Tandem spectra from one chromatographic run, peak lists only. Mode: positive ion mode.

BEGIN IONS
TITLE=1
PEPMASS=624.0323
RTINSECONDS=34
351.9577 2
393.9694 4
415.9709 2
455.9833 3
475.9901 4
477.9883 7
540.0044 15
558.0142 6
622.0286 100
624.0308 3
END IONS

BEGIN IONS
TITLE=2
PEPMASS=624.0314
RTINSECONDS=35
331.9517 3
393.9665 4
413.9733 3
415.9714 2
455.9842 3
475.9931 4
477.9875 6
540.0040 12
558.0140 5
622.0289 100
END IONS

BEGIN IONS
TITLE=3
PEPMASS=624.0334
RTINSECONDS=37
331.9520 2
393.9681 4
413.9727 3
415.9711 3
455.9850 3
475.9928 4
477.9875 6
540.0036 13
541.0055 2
558.0157 5
622.0286 100
624.0291 3
END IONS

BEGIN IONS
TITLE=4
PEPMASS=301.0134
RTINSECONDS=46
107.0584 8
108.0666 13
159.0777 4
169.0623 6
185.0799 32
186.0874 87
187.0909 9
204.0299 20
219.0411 6
221.0566 100
222.0581 10
223.0527 35
END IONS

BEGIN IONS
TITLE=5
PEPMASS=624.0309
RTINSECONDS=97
331.9509 4
393.9686 4
413.9745 3
415.9699 2
455.9855 4
475.9917 3
477.9869 7
540.0047 14
541.0072 2
558.0148 6
622.0283 100
624.0327 2
END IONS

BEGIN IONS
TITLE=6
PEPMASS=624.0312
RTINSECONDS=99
351.9557 2
393.9682 4
455.9861 3
475.9896 4
477.9870 5
540.0046 13
558.0151 4
622.0284 100
624.0314 2
END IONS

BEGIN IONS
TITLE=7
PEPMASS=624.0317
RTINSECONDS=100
289.9384 2
331.9516 2
351.9568 3
393.9671 5
413.9728 3
415.9695 3
455.9842 4
475.9914 4
477.9869 5
540.0037 13
558.0170 5
622.0291 100
624.0329 3
END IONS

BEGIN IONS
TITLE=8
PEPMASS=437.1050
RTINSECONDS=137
108.0430 9
124.0849 14
156.0091 29
186.0312 31
188.0281 5
204.0410 17
205.0413 5
279.0897 100
280.0908 17
281.0838 8
282.0864 6
298.0608 21
302.0759 6
317.0359 38
318.0384 13
319.0291 5
335.0462 38
336.0468 6
339.0401 5
353.0564 20
371.0673 28
372.0707 4
END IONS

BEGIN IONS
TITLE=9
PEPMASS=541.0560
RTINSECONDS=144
108.0435 8
116.0261 2
156.0109 94
157.0126 8
158.0064 4
271.0319 100
272.0323 12
273.0268 10
END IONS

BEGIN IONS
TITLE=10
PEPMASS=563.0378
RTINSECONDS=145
108.0425 2
156.0093 21
158.0045 2
271.0292 16
272.0320 4
273.0245 2
279.0826 3
293.0121 100
294.0148 12
295.0078 6
308.9761 9
326.9867 7
344.9991 5
346.0019 4
363.0107 3
END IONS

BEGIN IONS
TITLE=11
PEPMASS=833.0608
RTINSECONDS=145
108.0428 2
156.0094 12
271.0299 15
272.0318 2
273.0253 2
293.0128 100
294.0143 11
295.0085 7
308.9769 3
326.9878 3
344.9980 2
579.0029 8
580.0044 2
581.0018 2
597.0114 4
END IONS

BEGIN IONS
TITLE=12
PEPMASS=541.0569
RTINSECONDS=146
108.0432 8
156.0106 91
157.0119 7
158.0061 4
271.0314 100
272.0321 11
273.0264 7
END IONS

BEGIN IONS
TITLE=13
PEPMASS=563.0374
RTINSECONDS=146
108.0422 3
109.0458 3
156.0088 12
157.0116 3
158.0049 2
271.0313 17
272.0317 3
273.0294 2
293.0118 100
294.0125 11
295.0078 14
296.0099 2
308.9742 12
310.9655 3
311.0185 3
326.9864 8
327.9839 3
328.9866 2
344.9981 6
363.0125 2
END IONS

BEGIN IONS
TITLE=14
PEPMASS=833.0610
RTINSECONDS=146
156.0094 10
271.0295 10
293.0125 100
294.0141 11
295.0080 6
308.9754 3
326.9862 3
344.9979 2
579.0005 6
580.0035 2
597.0133 4
END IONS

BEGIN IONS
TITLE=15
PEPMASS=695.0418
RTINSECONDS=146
108.0428 17
156.0095 100
157.0116 12
158.0051 5
235.9755 4
271.0298 69
272.0307 10
273.0223 8
308.9764 38
309.9792 5
310.9688 4
326.9868 38
344.9975 30
345.9993 4
346.9925 4
363.0086 17
579.0017 53
580.0049 14
580.9975 16
597.0131 21
599.0093 6
600.0063 5
END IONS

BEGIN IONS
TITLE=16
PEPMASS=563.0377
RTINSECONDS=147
156.0090 13
271.0288 11
273.0211 3
293.0115 100
294.0133 12
295.0075 10
308.9770 6
309.9829 2
326.9868 3
344.9986 5
END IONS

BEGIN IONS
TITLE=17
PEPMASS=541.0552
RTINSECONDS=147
108.0423 12
116.0263 3
156.0094 100
157.0118 8
158.0057 4
271.0297 95
272.0316 10
273.0246 9
END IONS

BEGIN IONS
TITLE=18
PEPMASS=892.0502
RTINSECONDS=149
108.0413 6
156.0087 38
157.0096 7
158.0044 6
271.0290 31
272.0312 6
475.9842 8
477.9873 9
540.0020 11
622.0266 100
623.0346 12
END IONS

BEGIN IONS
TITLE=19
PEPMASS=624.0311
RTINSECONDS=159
331.9512 2
393.9695 4
415.9699 2
455.9846 3
475.9913 3
477.9872 6
540.0039 11
541.0060 2
558.0143 4
622.0286 100
624.0331 2
END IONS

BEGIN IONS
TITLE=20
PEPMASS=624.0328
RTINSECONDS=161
331.9532 2
393.9683 5
413.9720 2
415.9737 2
455.9859 3
475.9928 3
477.9872 7
540.0055 13
541.0097 2
558.0150 5
622.0292 100
624.0317 3
END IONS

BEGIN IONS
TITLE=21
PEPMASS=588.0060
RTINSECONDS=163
156.0085 18
285.0184 12
286.0199 4
287.0165 8
301.0699 3
307.0013 100
308.0031 9
308.9942 2
322.9628 7
324.9639 3
325.0120 2
340.9770 7
358.9859 6
360.9848 2
376.9937 4
END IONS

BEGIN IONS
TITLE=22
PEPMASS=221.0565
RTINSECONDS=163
107.0580 6
108.0439 4
108.0671 21
109.0690 3
156.0084 6
157.0195 4
159.0766 8
160.0784 4
167.9613 6
168.0546 4
169.0604 5
184.0709 3
185.0795 54
185.9721 6
186.0879 100
187.0905 13
188.9999 4
219.0446 3
221.0563 64
END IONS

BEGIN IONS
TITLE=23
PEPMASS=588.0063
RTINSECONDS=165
108.0433 3
156.0095 19
285.0172 11
287.0138 4
301.0707 2
307.0006 100
308.0021 7
322.9655 5
324.9594 3
325.0112 2
340.9771 6
358.9875 7
376.9952 2
END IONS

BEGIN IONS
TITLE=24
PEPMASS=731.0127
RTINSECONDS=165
108.0427 13
156.0096 100
157.0112 8
158.0049 8
285.0184 75
286.0202 13
287.0149 32
312.9962 7
322.9648 33
323.9673 9
324.9619 14
340.9760 28
342.9723 18
358.9864 33
360.9824 10
376.9971 9
606.9793 20
607.9789 7
608.9771 13
624.9889 26
625.9916 7
626.9871 15
END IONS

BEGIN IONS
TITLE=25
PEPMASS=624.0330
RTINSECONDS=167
393.9673 3
413.9753 2
415.9720 3
455.9858 2
475.9906 3
477.9877 5
540.0040 15
541.0038 2
558.0151 3
622.0293 100
624.0307 2
END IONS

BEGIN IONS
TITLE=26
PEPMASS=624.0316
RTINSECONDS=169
331.9510 2
351.9580 3
393.9680 4
413.9748 3
455.9854 3
475.9922 4
477.9866 6
540.0050 16
541.0062 2
558.0151 6
622.0292 100
624.0331 2
END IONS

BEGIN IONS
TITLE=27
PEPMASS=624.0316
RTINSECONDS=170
331.9532 2
393.9682 4
413.9758 2
455.9857 3
475.9920 3
477.9887 5
540.0043 14
558.0146 4
622.0290 100
624.0325 3
END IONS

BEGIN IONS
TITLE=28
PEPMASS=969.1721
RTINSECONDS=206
156.0108 4
156.0740 5
311.0778 16
333.0598 8
334.0023 4
349.0245 44
350.0271 8
351.0217 6
353.0213 4
367.0360 55
368.0387 8
369.0284 5
370.0232 3
371.0265 3
385.0468 62
386.0513 14
387.0429 9
513.0632 5
659.0999 100
660.1000 23
661.1001 18
681.0781 4
END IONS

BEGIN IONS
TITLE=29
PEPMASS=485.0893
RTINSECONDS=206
156.0080 12
156.0748 24
157.0784 5
173.0766 8
218.0197 12
245.0997 9
311.0778 100
312.0802 14
313.0762 11
330.0485 9
334.0011 6
349.0266 37
350.0354 9
351.0247 5
367.0378 30
368.0366 7
370.0256 4
385.0456 44
386.0519 8
END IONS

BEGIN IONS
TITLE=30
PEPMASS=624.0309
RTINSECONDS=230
331.9517 2
351.9574 2
393.9686 5
413.9727 3
415.9704 2
455.9859 4
475.9926 4
477.9887 9
540.0055 16
541.0075 2
558.0158 6
622.0292 100
624.0315 2
END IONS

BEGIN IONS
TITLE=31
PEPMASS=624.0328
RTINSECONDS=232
331.9514 2
393.9688 3
415.9709 2
455.9850 3
475.9925 4
477.9870 5
540.0051 12
558.0163 4
622.0287 100
624.0337 2
END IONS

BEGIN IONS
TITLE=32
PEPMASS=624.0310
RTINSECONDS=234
331.9514 4
393.9696 4
413.9735 2
415.9706 3
455.9862 4
475.9905 4
477.9888 6
540.0040 15
541.0070 2
558.0144 4
622.0288 100
624.0314 3
END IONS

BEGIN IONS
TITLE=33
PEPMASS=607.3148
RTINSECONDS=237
117.0684 2
233.1300 14
234.1344 2
278.1890 100
279.1919 21
280.1949 2
END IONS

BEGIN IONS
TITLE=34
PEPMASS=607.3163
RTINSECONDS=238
117.0689 4
233.1308 17
234.1341 3
278.1892 100
279.1920 23
280.1947 3
END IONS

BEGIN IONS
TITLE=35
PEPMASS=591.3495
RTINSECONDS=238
105.0684 2
117.0688 3
233.1306 15
234.1333 2
278.1891 100
279.1920 16
END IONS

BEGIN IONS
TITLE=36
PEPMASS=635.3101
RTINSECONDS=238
105.0682 5
117.0699 3
191.0825 4
205.0957 2
233.1303 23
234.1322 3
278.1884 100
279.1913 23
280.1967 4
312.1226 30
313.1249 10
END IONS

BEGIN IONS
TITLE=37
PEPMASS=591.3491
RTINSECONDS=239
117.0685 3
191.0826 2
233.1303 15
234.1335 3
278.1889 100
279.1920 21
280.1947 3
END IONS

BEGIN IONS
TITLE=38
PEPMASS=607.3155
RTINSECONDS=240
105.0687 3
117.0685 2
218.1029 2
233.1307 16
234.1336 5
278.1882 100
279.1913 23
280.1959 2
END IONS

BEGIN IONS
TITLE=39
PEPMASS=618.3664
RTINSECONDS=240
204.9703 5
233.1292 9
250.9099 5
278.1888 100
279.1907 15
287.9498 10
289.9397 12
290.0038 6
290.9245 6
329.9523 6
331.9517 8
351.9622 11
393.9688 17
395.9731 9
413.9710 10
415.9697 13
455.9846 20
457.9784 7
475.9914 21
477.9872 28
540.0048 71
558.0146 19
END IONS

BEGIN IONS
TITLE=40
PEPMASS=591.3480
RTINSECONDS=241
117.0684 2
191.0827 3
233.1302 14
234.1330 3
278.1887 100
279.1915 20
280.1926 2
END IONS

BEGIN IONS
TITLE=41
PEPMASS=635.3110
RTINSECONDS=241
117.0704 2
191.0825 3
233.1304 16
234.1332 7
278.1884 100
279.1914 29
280.1937 4
312.1208 42
313.1241 4
END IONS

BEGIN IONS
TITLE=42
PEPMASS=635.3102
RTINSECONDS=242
117.0697 4
118.0705 4
191.0845 3
233.1302 18
234.1361 6
278.1884 100
279.1921 25
280.1965 4
312.1207 40
313.1229 8
352.1154 3
END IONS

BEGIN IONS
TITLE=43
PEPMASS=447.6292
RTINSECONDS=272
165.1113 3
240.0674 7
242.1110 3
258.0776 7
259.0803 3
268.0946 57
269.0969 7
276.0881 3
280.0601 4
286.1056 3
298.0730 8
299.0741 4
305.0785 61
306.0834 7
314.0844 100
315.0854 10
316.0803 8
324.0487 5
342.0632 7
360.0762 4
END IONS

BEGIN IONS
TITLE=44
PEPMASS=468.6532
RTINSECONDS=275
268.0942 12
319.0944 100
320.0970 8
328.0996 86
329.1014 6
370.0927 2
388.1028 2
468.6519 9
END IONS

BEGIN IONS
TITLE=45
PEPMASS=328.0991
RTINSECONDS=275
184.1121 3
212.1035 10
213.1119 3
258.0759 3
268.0944 100
269.0959 24
270.0949 2
298.0752 3
310.0736 6
319.0924 38
319.2245 4
320.1007 3
321.0864 3
328.0986 60
END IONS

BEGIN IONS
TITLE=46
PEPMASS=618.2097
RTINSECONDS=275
268.0945 17
269.0969 3
300.1198 4
319.0940 20
322.1051 100
322.6903 3
323.1054 15
328.0995 17
468.6519 8
469.1528 5
END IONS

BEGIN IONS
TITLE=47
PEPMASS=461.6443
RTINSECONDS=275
268.0928 29
269.0986 7
311.1041 16
312.0903 10
319.0935 91
320.0956 8
321.0905 19
322.0964 3
328.0988 100
329.1006 12
346.0917 2
356.0765 3
370.0944 3
374.0903 5
388.1034 4
END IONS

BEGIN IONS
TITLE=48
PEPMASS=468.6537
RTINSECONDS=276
268.0945 15
269.0960 4
319.0945 87
320.0973 9
321.0906 2
322.1017 6
328.0999 100
329.1029 8
330.0966 4
370.0945 2
374.0858 2
388.1069 3
468.6506 10
END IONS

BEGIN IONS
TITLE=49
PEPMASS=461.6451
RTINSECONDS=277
268.0949 21
312.0865 8
319.0936 44
320.0955 7
321.0916 25
322.0904 6
328.0991 100
329.1039 7
356.0765 7
END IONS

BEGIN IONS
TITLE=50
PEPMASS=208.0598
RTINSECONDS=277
165.1082 22
169.5336 26
178.5416 52
184.1091 29
187.5466 52
196.5529 100
197.0520 22
205.5582 22
END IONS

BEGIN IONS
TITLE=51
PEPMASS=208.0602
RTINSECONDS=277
165.1107 67
178.5390 31
184.1102 37
187.5484 44
196.5535 100
END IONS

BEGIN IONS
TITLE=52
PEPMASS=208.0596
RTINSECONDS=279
148.0866 52
150.0659 37
165.1085 45
169.5334 55
178.5407 49
187.5458 67
196.5522 100
END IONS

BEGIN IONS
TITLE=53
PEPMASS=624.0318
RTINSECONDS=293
393.9690 5
413.9729 3
415.9673 3
455.9856 3
475.9923 4
477.9888 5
540.0052 14
558.0142 6
622.0289 100
624.0314 4
END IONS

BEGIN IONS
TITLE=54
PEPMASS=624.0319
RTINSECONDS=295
331.9507 4
351.9581 2
393.9695 5
413.9774 2
415.9702 3
455.9839 3
475.9920 4
477.9874 6
540.0055 14
558.0162 4
622.0288 100
624.0327 3
END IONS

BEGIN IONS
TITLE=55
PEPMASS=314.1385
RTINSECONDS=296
184.1099 4
212.1057 13
240.0997 2
268.0998 100
269.0998 82
270.1017 7
286.1058 6
END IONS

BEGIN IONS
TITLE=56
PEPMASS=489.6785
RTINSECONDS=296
268.0959 12
305.0794 7
314.0848 8
319.0958 23
320.0971 2
328.1010 21
333.1120 100
334.1136 8
342.1169 78
343.1187 7
370.0945 2
489.6786 19
END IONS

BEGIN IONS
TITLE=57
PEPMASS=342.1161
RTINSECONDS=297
184.1112 4
212.1046 12
240.0680 9
258.0764 8
268.0949 100
269.0980 17
276.0903 4
277.0897 3
298.0743 4
305.0776 6
313.1242 3
314.0860 12
315.0897 4
316.0821 5
319.0929 8
327.0790 3
328.0995 20
329.0304 3
329.0994 3
330.0219 5
333.1095 16
342.1141 13
END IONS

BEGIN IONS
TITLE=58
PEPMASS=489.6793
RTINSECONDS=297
268.0951 13
305.0792 8
314.0851 8
319.0955 20
328.1012 22
333.1117 100
334.1137 8
335.1072 2
342.1170 86
343.1178 8
370.0929 2
388.1048 2
489.6785 18
END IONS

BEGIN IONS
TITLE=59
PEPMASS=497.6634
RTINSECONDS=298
268.0957 84
269.0986 16
327.0809 12
328.0814 7
329.0810 4
340.1000 5
341.0977 100
342.0980 46
343.0958 14
344.0968 3
370.0725 17
371.0751 4
374.0154 2
386.0670 16
387.0712 4
388.0681 6
414.0991 4
END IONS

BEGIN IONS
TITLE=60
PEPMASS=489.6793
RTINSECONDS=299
268.0957 10
305.0793 6
314.0856 7
319.0954 25
328.1005 22
329.1024 2
333.1119 100
334.1121 8
335.1070 2
342.1172 79
343.1181 7
370.0945 2
489.6785 20
END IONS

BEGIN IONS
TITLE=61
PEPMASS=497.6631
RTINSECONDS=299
268.0951 80
269.0992 16
270.1022 2
327.0804 11
328.0819 6
329.0323 3
329.0808 2
330.0253 3
340.0974 5
341.0975 100
342.0978 44
343.0941 15
344.0951 2
358.0385 4
370.0725 18
371.0752 6
374.0657 2
386.0667 17
387.0699 4
388.0679 4
414.0985 3
END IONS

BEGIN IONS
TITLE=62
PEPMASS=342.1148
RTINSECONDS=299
184.1088 4
212.1036 7
240.0667 5
242.1227 3
258.0798 7
268.0947 100
269.0978 13
270.1027 4
276.0877 5
286.1050 4
298.0735 6
305.0779 10
314.0824 10
316.0846 5
319.0954 15
320.0970 3
327.0793 3
328.0988 15
330.0275 3
333.1102 19
334.1023 4
342.1156 23
END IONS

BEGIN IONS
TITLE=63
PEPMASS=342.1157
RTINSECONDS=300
184.1077 3
212.1056 5
240.0666 13
242.1135 3
258.0782 8
268.0948 100
269.0976 19
270.0976 4
276.0883 7
280.0637 7
298.0750 8
305.0780 9
305.1531 3
310.0710 3
314.0835 20
315.0897 3
316.0840 4
319.0940 15
324.0511 4
328.0991 25
333.1111 23
342.1134 19
END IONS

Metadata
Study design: Soil samples, solvent and system blanks, and retention time standard mixes supporting a 3D LC-MS imaging study of tomato and pepper plants. The runs are support data with no treatment comparison.
Material: retention time standard mix
Run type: standard
Data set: 3D Nightshades Soils, Blanks, Standards
Tags: Plants, Soil, Untargeted Metabolomics, Metabolomics
Accession: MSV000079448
